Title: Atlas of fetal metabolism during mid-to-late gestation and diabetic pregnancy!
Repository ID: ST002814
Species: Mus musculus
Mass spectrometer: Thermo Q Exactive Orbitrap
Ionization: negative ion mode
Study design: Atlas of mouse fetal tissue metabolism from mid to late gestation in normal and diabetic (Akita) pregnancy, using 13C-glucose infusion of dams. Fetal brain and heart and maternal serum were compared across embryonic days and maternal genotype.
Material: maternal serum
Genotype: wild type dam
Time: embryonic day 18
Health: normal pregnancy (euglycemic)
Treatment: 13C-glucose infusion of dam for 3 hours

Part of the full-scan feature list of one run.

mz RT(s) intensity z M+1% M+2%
532.9740 562 2.6e4 - - -
650.9445 562 2.5e4 - - -
546.9620 562 2.2e4 - - -
280.9084 562 2.1e4 - - -
261.0717 565 1.7e5 - - -
304.9901 565 1.6e5 - - -
433.0091 565 1.6e5 1 21 -
346.9915 565 1.3e5 - - -
307.1499 565 1.2e5 1 33 22
530.9855 565 1.2e5 1 26 -
346.9461 565 1.0e5 - - -
328.9358 565 7.2e4 - - -
359.0481 565 7.0e4 - - -
313.1701 565 6.8e4 - - -
136.9604 565 6.2e4 - - -
326.9718 565 5.8e4 - - -
135.0327 565 5.3e4 - - -
158.9424 565 4.6e4 - - -
180.9505 565 3.9e4 - - -
364.9568 565 3.6e4 - - -
335.1561 565 3.4e4 - - -
448.9863 565 3.2e4 - - -
220.8984 565 3.1e4 - - -
293.1340 565 3.1e4 - - -
454.9916 565 3.0e4 - - -
196.9275 565 2.7e4 - - -
122.9659 565 2.2e4 - - -
304.9812 565 2.1e4 - - -
134.9238 565 2.0e4 - - -
399.0220 565 2.0e4 - - -
415.0347 569 2.2e5 - - -
335.0333 569 1.4e5 - - -
258.9768 569 1.4e5 - - -
423.0205 569 6.4e4 - - -
210.0235 569 5.7e4 - - -
390.9525 569 5.1e4 - - -
128.9836 569 5.1e4 - - -
138.0382 569 5.1e4 - - -
627.1110 569 4.3e4 - - -
172.9565 569 4.1e4 - - -
